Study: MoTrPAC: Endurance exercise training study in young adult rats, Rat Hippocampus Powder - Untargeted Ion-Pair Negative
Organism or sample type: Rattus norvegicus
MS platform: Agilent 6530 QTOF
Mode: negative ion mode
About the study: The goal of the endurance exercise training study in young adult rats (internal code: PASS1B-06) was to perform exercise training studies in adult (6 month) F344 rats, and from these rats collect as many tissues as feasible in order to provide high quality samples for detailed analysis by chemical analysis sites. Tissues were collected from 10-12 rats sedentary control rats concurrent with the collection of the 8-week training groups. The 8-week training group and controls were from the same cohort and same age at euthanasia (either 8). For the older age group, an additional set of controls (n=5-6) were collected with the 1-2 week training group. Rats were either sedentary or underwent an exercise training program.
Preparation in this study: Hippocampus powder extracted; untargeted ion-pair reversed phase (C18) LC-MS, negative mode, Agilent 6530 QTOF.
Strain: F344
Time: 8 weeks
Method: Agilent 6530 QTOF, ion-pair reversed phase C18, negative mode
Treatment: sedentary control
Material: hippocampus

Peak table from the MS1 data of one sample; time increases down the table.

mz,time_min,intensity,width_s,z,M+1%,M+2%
1164.428,1.12,3.6e3,8,2,138,-
1097.954,1.12,3.6e3,5,2,72,-
942.860,1.12,3.5e3,5,-,-,-
1178.903,1.12,3.5e3,6,-,-,-
1065.442,1.12,3.5e3,4,2,152,-
1074.431,1.12,3.4e3,5,-,-,-
1026.866,1.12,3.3e3,7,-,-,-
1039.916,1.12,3.3e3,6,-,-,-
1048.954,1.12,3.1e3,8,-,-,-
864.985,1.12,3.0e3,10,-,-,-
942.924,1.12,2.9e3,4,-,-,-
1073.427,1.12,2.9e3,5,-,-,-
1033.426,1.12,2.8e3,5,2,113,-
159.002,1.12,2.8e3,5,-,-,-
999.910,1.12,2.7e3,5,-,-,-
799.035,1.12,2.7e3,5,-,-,-
536.956,1.12,2.7e3,5,-,-,-
1096.901,1.12,2.6e3,7,-,-,-
1188.419,1.12,2.6e3,9,-,-,-
1081.418,1.12,2.5e3,5,-,-,-
520.980,1.12,2.5e3,5,-,-,-
1147.443,1.12,2.4e3,5,1,115,-
568.044,1.12,2.3e3,5,-,-,-
701.053,1.12,2.3e3,5,-,-,-
881.040,1.12,2.2e3,4,-,-,-
1149.933,1.12,1.9e3,6,-,-,-
650.912,1.12,1.9e3,4,-,-,-
1016.452,1.12,1.9e3,4,-,-,-
1040.100,1.12,1.8e3,5,-,-,-
914.914,1.12,1.7e3,9,-,-,-
1155.435,1.14,4.2e3,5,1,79,59
1180.405,1.14,3.8e3,6,2,151,-
934.936,1.14,3.2e3,5,-,-,-
1163.426,1.14,2.8e3,5,-,-,-
1147.879,1.14,2.8e3,5,-,-,-
717.023,1.14,2.5e3,6,-,-,-
602.985,1.14,2.4e3,8,-,-,-
1058.455,1.14,2.2e3,5,-,-,-
967.956,1.14,2.2e3,5,-,-,-
487.031,1.14,2.0e3,5,-,-,-
979.018,1.14,2.0e3,6,-,-,-
1091.439,1.14,1.9e3,8,-,-,-
1181.958,1.16,2.5e3,7,-,-,-
1124.430,1.16,1.7e3,6,-,-,-
325.125,1.22,4.2e3,5,-,-,-
316.116,1.22,3.6e3,5,-,-,-
242.080,1.22,2.6e3,3,-,-,-
286.979,1.24,3.7e3,3,-,-,-
271.004,1.24,3.0e3,7,-,-,-
127.052,1.24,1.2e3,8,-,-,-
917.258,1.26,3.5e3,4,-,-,-
848.192,1.26,2.4e3,4,-,-,-
459.141,1.26,2.3e3,5,-,-,-
278.981,1.26,2.1e3,4,-,-,-
394.107,1.27,1.6e3,8,-,-,-
464.076,1.27,1.6e3,4,-,-,-
993.307,1.27,8.9e2,8,-,-,-
364.092,1.29,3.1e3,6,-,-,-
601.202,1.31,4.2e3,4,1,22,-
726.216,1.31,3.4e3,4,-,-,-
470.133,1.31,3.1e3,3,-,-,-
466.124,1.31,3.0e3,6,1,23,-
857.287,1.31,1.5e3,5,-,-,-
645.250,1.31,1.4e3,6,-,-,-
1170.040,1.32,2.2e3,4,2,84,-
669.341,1.32,2.0e3,5,-,-,-
664.303,1.32,1.2e3,5,-,-,-
1194.617,1.32,9.8e2,4,-,-,-
519.219,1.34,2.4e3,4,-,-,-
1037.445,1.34,2.2e3,4,-,-,-
407.201,1.34,2.0e3,5,-,-,-
1057.417,1.34,1.5e3,5,-,-,-
476.188,1.34,1.4e3,4,-,-,-
863.339,1.34,1.2e3,6,-,-,-
1045.010,1.36,4.2e3,6,1,30,-
589.262,1.36,3.7e3,5,1,52,-
1073.393,1.36,3.3e3,6,1,39,33
1079.449,1.36,2.3e3,5,1,53,-
1119.595,1.36,2.1e3,4,-,-,-
277.059,1.36,2.1e3,5,-,-,-
670.265,1.36,1.4e3,5,-,-,-
686.238,1.36,1.3e3,4,-,-,-
664.213,1.36,1.3e3,6,-,-,-
845.341,1.36,1.2e3,3,-,-,-
669.208,1.36,1.1e3,7,-,-,-
801.335,1.36,1.0e3,4,-,-,-
464.249,1.37,3.3e3,4,-,-,-
796.285,1.37,3.0e3,4,-,-,-
283.114,1.37,2.8e3,4,-,-,-
539.197,1.37,1.6e3,4,-,-,-
454.146,1.41,3.7e3,4,-,-,-
307.073,1.41,3.4e3,4,-,-,-
627.263,1.41,3.3e3,3,-,-,-
611.143,1.41,1.0e3,28,-,-,-
422.050,1.42,4.2e3,5,-,-,-
265.026,1.42,3.8e3,4,-,-,-
867.254,1.42,3.6e3,3,-,-,-
1050.322,1.42,3.1e3,4,-,-,-
768.281,1.42,3.1e3,4,-,-,-
1008.272,1.42,2.9e3,4,-,-,-
1191.335,1.42,1.9e3,4,-,-,-
905.207,1.42,1.6e3,4,-,-,-
566.164,1.42,1.5e3,7,-,-,-
951.347,1.42,1.4e3,4,-,-,-
196.028,1.42,1.4e3,8,-,-,-
689.210,1.42,1.3e3,9,-,-,-
1033.987,1.42,1.2e3,16,-,-,-
1051.945,1.42,1.2e3,12,-,-,-
638.214,1.42,1.2e3,5,-,-,-
591.071,1.42,1.1e3,4,-,-,-
1018.223,1.44,3.8e3,5,1,33,-
1060.269,1.44,3.7e3,6,-,-,-
758.166,1.44,3.2e3,6,-,-,-
694.137,1.44,3.1e3,4,-,-,-
835.158,1.44,3.0e3,5,-,-,-
617.148,1.44,2.5e3,5,-,-,-
506.144,1.44,2.4e3,9,-,-,-
774.137,1.44,2.2e3,4,-,-,-
242.081,1.44,2.2e3,9,-,-,-
553.119,1.44,2.1e3,4,-,-,-
941.233,1.44,1.9e3,6,-,-,-
976.175,1.44,1.8e3,4,-,-,-
961.297,1.44,1.7e3,4,-,-,-
1102.315,1.44,1.7e3,6,-,-,-
716.120,1.44,1.5e3,4,-,-,-
1149.291,1.44,1.5e3,4,-,-,-
957.206,1.44,1.4e3,4,-,-,-
988.208,1.44,1.4e3,4,1,36,-
1046.225,1.44,1.4e3,4,-,-,-
1171.269,1.44,1.4e3,4,-,-,-
633.121,1.44,1.3e3,4,-,-,-
732.090,1.44,1.2e3,8,-,-,-
871.152,1.44,1.0e3,4,-,-,-
931.284,1.44,9.8e2,4,-,-,-
1068.200,1.44,9.7e2,5,-,-,-
1040.205,1.46,2.6e3,5,1,41,-
899.184,1.46,2.5e3,5,-,-,-
857.137,1.46,2.2e3,4,-,-,-
1159.239,1.46,2.1e3,4,-,-,-
1181.227,1.46,2.0e3,5,1,41,-
998.159,1.46,1.8e3,4,-,-,-
915.157,1.46,1.8e3,6,-,-,-
1056.175,1.46,1.7e3,5,-,-,-
1139.173,1.46,1.4e3,6,-,-,-
1197.192,1.46,1.2e3,6,-,-,-
937.140,1.46,1.2e3,5,-,-,-
800.212,1.46,1.2e3,5,-,-,-
1098.220,1.46,1.1e3,6,-,-,-
873.108,1.46,1.1e3,4,-,-,-
1014.126,1.46,1.1e3,4,-,-,-
1161.157,1.46,9.8e2,12,-,-,-
1167.181,1.46,8.9e2,5,-,-,-
792.107,1.46,8.9e2,5,-,-,-
1082.250,1.47,2.6e3,5,-,-,-
1078.156,1.47,1.1e3,6,-,-,-
173.010,1.47,1.1e3,9,-,-,-
746.135,1.49,3.6e3,13,-,-,-
967.154,1.49,2.3e3,9,1,29,-
1051.155,1.49,1.9e3,12,-,-,-
1029.174,1.49,1.9e3,14,1,41,33
830.228,1.49,1.8e3,9,-,-,-
59.015,1.49,1.1e3,5,-,-,-
685.116,1.49,1.0e3,8,-,-,-
943.073,1.49,1.0e3,15,-,-,-
1126.136,1.49,9.5e2,14,-,-,-
1068.122,1.49,9.4e2,11,-,-,-
237.989,1.49,8.9e2,14,-,-,-
1166.092,1.49,8.8e2,12,-,-,-
643.070,1.51,2.6e3,12,-,-,-
810.163,1.51,2.4e3,10,-,-,-
1112.265,1.51,2.3e3,9,-,-,-
931.118,1.51,2.3e3,14,-,-,-
989.133,1.51,2.1e3,9,-,-,-
486.079,1.51,2.1e3,10,-,-,-
982.021,1.51,1.8e3,50,-,-,-
1192.174,1.51,1.2e3,14,-,-,-
987.123,1.51,1.1e3,11,-,-,-
985.123,1.51,9.5e2,8,-,-,-
502.051,1.51,9.2e2,11,-,-,-
832.146,1.51,9.0e2,8,-,-,-
627.098,1.52,4.1e3,15,1,27,-
1070.219,1.52,4.0e3,13,1,39,17
314.029,1.52,3.1e3,13,-,-,-
951.182,1.52,3.0e3,13,1,36,-
1130.153,1.52,2.4e3,9,1,37,-
806.069,1.52,2.3e3,15,-,-,-
1108.171,1.52,2.1e3,11,1,49,35
971.247,1.52,2.0e3,10,1,39,-
563.069,1.52,1.8e3,16,-,-,-
1114.185,1.52,1.6e3,9,-,-,-
1134.247,1.52,1.4e3,8,-,-,-
826.136,1.52,1.4e3,11,1,64,-
665.051,1.52,1.3e3,11,-,-,-
973.165,1.52,1.2e3,14,-,-,-
332.039,1.52,1.2e3,9,-,-,-
116.073,1.52,1.1e3,6,-,-,-
953.102,1.52,1.0e3,19,-,-,-
1150.216,1.52,1.0e3,13,-,-,-
828.049,1.52,9.8e2,18,-,-,-
802.060,1.52,9.5e2,17,-,-,-
965.999,1.52,9.5e2,12,-,-,-
1188.076,1.52,9.3e2,15,-,-,-
607.121,1.52,9.2e2,14,-,-,-
1148.124,1.52,9.1e2,13,-,-,-
1172.201,1.52,8.9e2,11,-,-,-
1092.202,1.54,2.8e3,12,1,34,-
1088.107,1.54,2.5e3,15,-,-,-
982.992,1.54,1.9e3,52,-,-,-
318.987,1.54,1.8e3,15,-,-,-
969.069,1.54,1.4e3,15,-,-,-
669.144,1.54,1.3e3,15,-,-,-
846.106,1.54,1.3e3,14,1,51,-
747.135,1.54,9.8e2,12,-,-,-
656.124,1.54,9.5e2,12,-,-,-
477.970,1.54,9.4e2,22,-,-,-
784.088,1.56,3.4e3,13,-,-,-
986.125,1.56,2.9e3,14,-,-,-
1072.137,1.56,2.2e3,15,-,-,-
910.137,1.56,1.3e3,10,-,-,-
477.027,1.56,1.2e3,12,-,-,-
1128.053,1.56,1.2e3,7,-,-,-
1148.037,1.56,9.4e2,17,-,-,-
1191.173,1.57,3.7e3,13,-,-,-
1066.125,1.57,3.2e3,14,1,30,-
1169.191,1.57,3.2e3,13,1,31,-
1110.089,1.57,1.6e3,14,-,-,-
965.057,1.57,1.4e3,15,-,-,-
1106.075,1.57,1.2e3,15,-,-,-
985.037,1.57,1.1e3,18,-,-,-
939.997,1.57,1.0e3,6,-,-,-
638.978,1.57,1.0e3,13,-,-,-
303.013,1.59,4.1e3,18,-,-,-
925.106,1.59,3.2e3,14,-,-,-
585.050,1.59,3.2e3,17,-,-,-
883.059,1.59,2.7e3,14,1,21,-
947.088,1.59,2.6e3,15,-,-,-
174.041,1.59,2.5e3,12,-,-,-
1187.079,1.59,2.5e3,11,-,-,-
1165.094,1.59,2.2e3,13,-,-,-
1127.146,1.59,2.1e3,10,1,40,-
1171.107,1.59,2.0e3,12,1,43,-
1084.094,1.59,1.2e3,15,-,-,-
760.007,1.59,1.1e3,12,-,-,-
1104.076,1.59,1.1e3,13,-,-,-
963.059,1.59,9.6e2,18,-,-,-
704.087,1.61,4.2e3,15,1,22,-
1149.126,1.61,3.3e3,12,1,31,-
867.089,1.61,2.8e3,15,1,25,-
601.022,1.61,2.7e3,15,-,-,-
1024.076,1.61,1.9e3,14,1,33,-
1105.995,1.61,1.3e3,13,-,-,-
1170.100,1.61,9.4e2,13,-,-,-
1064.027,1.61,9.0e2,15,-,-,-
726.070,1.62,3.3e3,14,1,22,-
1008.107,1.62,2.9e3,13,1,47,-
742.039,1.62,2.7e3,13,-,-,-
764.024,1.62,2.6e3,14,-,-,-
1030.088,1.62,2.2e3,12,1,28,-
1068.041,1.62,2.0e3,12,1,33,-
790.097,1.62,1.8e3,17,1,31,-
1084.013,1.62,1.4e3,13,-,-,-
1094.119,1.62,1.3e3,15,-,-,-
822.041,1.62,1.1e3,9,-,-,-
779.995,1.62,1.0e3,12,-,-,-
460.004,1.64,3.3e3,18,-,-,-
1046.060,1.64,2.2e3,12,-,-,-
889.070,1.64,2.2e3,14,-,-,-
923.009,1.64,1.3e3,8,-,-,-
824.039,1.64,1.2e3,14,-,-,-
781.990,1.64,1.2e3,14,-,-,-
944.994,1.64,1.0e3,15,-,-,-
801.973,1.64,1.0e3,15,-,-,-
1128.062,1.64,9.4e2,5,-,-,-
623.004,1.66,2.8e3,14,-,-,-
748.052,1.66,2.7e3,12,-,-,-
239.937,1.66,2.5e3,12,-,-,-
905.041,1.66,2.4e3,14,-,-,-
607.033,1.66,2.3e3,13,-,-,-
466.014,1.66,1.8e3,14,-,-,-
927.023,1.66,1.8e3,12,-,-,-
481.989,1.66,1.4e3,18,-,-,-
649.078,1.66,1.3e3,17,-,-,-
948.997,1.66,1.2e3,7,-,-,-
1126.059,1.66,1.1e3,15,-,-,-
1144.031,1.66,9.6e2,16,-,-,-
964.972,1.66,9.5e2,14,-,-,-
987.040,1.66,9.4e2,13,-,-,-
383.098,1.67,2.6e3,7,-,-,-
1062.026,1.67,1.9e3,14,1,27,-
786.003,1.67,1.7e3,15,-,-,-
1052.071,1.67,1.2e3,16,-,-,-
384.093,1.67,9.2e2,5,-,-,-
770.033,1.69,1.4e3,10,-,-,-
644.985,1.69,1.3e3,9,-,-,-
1090.021,1.69,1.3e3,8,-,-,-
629.016,1.69,1.2e3,8,-,-,-
942.995,1.69,1.1e3,14,-,-,-
911.055,1.69,1.0e3,18,-,-,-
1132.065,1.69,1.0e3,9,-,-,-
542.002,1.69,9.8e2,13,-,-,-
792.018,1.69,9.1e2,11,-,-,-
970.985,1.69,9.0e2,7,-,-,-
955.972,1.71,2.3e3,45,-,-,-
1074.052,1.71,9.3e2,13,-,-,-
400.984,1.72,1.1e3,12,-,-,-
59.015,1.74,1.2e3,25,-,-,-
145.061,1.74,1.1e3,10,-,-,-
194.907,1.74,9.5e2,27,-,-,-
243.064,1.76,2.0e3,10,-,-,-
1133.980,1.76,8.8e2,7,1,59,-
111.021,1.77,2.3e3,10,-,-,-
469.034,1.77,9.7e2,6,-,-,-
1051.941,1.79,9.3e2,9,-,-,-
319.077,1.81,2.2e3,7,-,-,-
388.036,1.81,2.1e3,10,-,-,-
375.134,1.81,1.7e3,5,-,-,-
470.038,1.81,1.2e3,5,-,-,-
477.064,1.81,1.0e3,5,-,-,-
666.978,1.81,1.0e3,10,-,-,-
148.044,1.82,1.7e3,9,-,-,-
233.021,1.82,9.9e2,8,-,-,-
395.062,1.82,9.4e2,6,-,-,-
490.010,1.82,9.3e2,13,-,-,-
482.082,1.82,9.2e2,7,-,-,-
306.033,1.84,1.2e3,10,-,-,-
476.057,1.84,1.1e3,9,-,-,-
491.016,1.84,1.0e3,8,-,-,-
585.991,1.84,9.9e2,10,-,-,-
234.976,1.84,9.8e2,23,-,-,-
146.966,1.84,9.2e2,6,-,-,-
605.984,1.84,9.0e2,8,-,-,-
230.047,1.86,1.8e3,11,-,-,-
570.016,1.86,1.3e3,8,1,46,-
563.995,1.86,1.1e3,16,-,-,-
401.987,1.86,9.7e2,14,-,-,-
470.042,1.87,1.7e3,5,-,-,-
143.991,1.87,1.5e3,7,-,-,-
562.987,1.87,1.4e3,18,-,-,-
552.045,1.87,1.1e3,12,-,-,-
141.017,1.89,3.3e3,10,-,-,-
556.972,1.89,1.7e3,20,-,-,-
614.931,1.89,1.1e3,9,-,-,-
463.013,1.91,2.0e3,21,-,-,-
217.004,1.91,2.0e3,21,-,-,-
381.010,1.91,1.2e3,13,-,-,-
480.986,1.92,1.7e3,12,-,-,-
558.968,1.92,1.0e3,11,-,-,-
374.993,1.94,1.4e3,7,-,-,-
574.956,1.94,1.2e3,15,-,-,-
644.990,1.96,9.3e2,15,-,-,-
621.000,1.97,1.3e3,15,-,-,-
578.980,1.97,9.6e2,11,-,-,-
732.947,1.99,1.3e3,6,-,-,-
654.963,1.99,1.3e3,13,-,-,-
672.947,1.99,9.9e2,12,-,-,-
479.007,2.01,1.8e3,13,-,-,-
674.942,2.01,1.5e3,8,-,-,-
332.976,2.01,1.1e3,9,-,-,-
412.978,2.01,1.1e3,10,-,-,-
714.955,2.01,1.0e3,8,-,-,-
315.001,2.01,9.0e2,10,-,-,-
957.967,2.01,8.8e2,15,-,-,-
451.043,2.02,1.6e3,9,-,-,-
496.982,2.02,1.5e3,13,-,-,-
474.968,2.02,1.4e3,21,-,-,-
408.960,2.02,1.4e3,10,-,-,-
408.990,2.02,1.2e3,9,-,-,-
538.997,2.02,1.1e3,16,-,-,-
397.006,2.04,4.1e3,11,-,-,-
234.958,2.04,3.5e3,9,-,-,-
572.966,2.04,1.5e3,9,-,-,-
490.991,2.04,1.5e3,10,-,-,-
490.963,2.04,1.5e3,12,-,-,-
533.042,2.04,1.4e3,7,-,-,-
609.054,2.04,1.4e3,7,-,-,-
638.973,2.04,1.4e3,14,-,-,-
375.053,2.04,1.1e3,8,-,-,-
498.980,2.04,1.1e3,14,-,-,-
636.992,2.04,9.2e2,11,-,-,-
293.052,2.06,3.6e3,10,-,-,-
220.009,2.06,2.0e3,9,-,-,-
321.019,2.06,1.5e3,10,-,-,-
250.972,2.06,1.5e3,10,-,-,-
545.018,2.06,1.5e3,5,-,-,-
398.983,2.06,1.3e3,16,-,-,-
643.000,2.06,1.3e3,9,-,-,-
510.938,2.06,1.0e3,14,-,-,-
527.057,2.06,9.4e2,8,-,-,-
414.978,2.07,1.7e3,10,-,-,-
456.994,2.07,1.5e3,14,-,-,-
492.961,2.07,1.2e3,9,-,-,-
561.008,2.07,1.1e3,8,-,-,-
375.021,2.07,1.1e3,12,-,-,-
566.982,2.07,1.0e3,10,-,-,-
720.975,2.07,1.0e3,18,-,-,-
516.954,2.07,9.4e2,14,-,-,-
592.937,2.09,1.5e3,15,1,42,-
539.008,2.11,1.2e3,4,-,-,-
1038.933,2.12,1.7e3,101,1,58,-
524.047,2.12,9.7e2,11,-,-,-
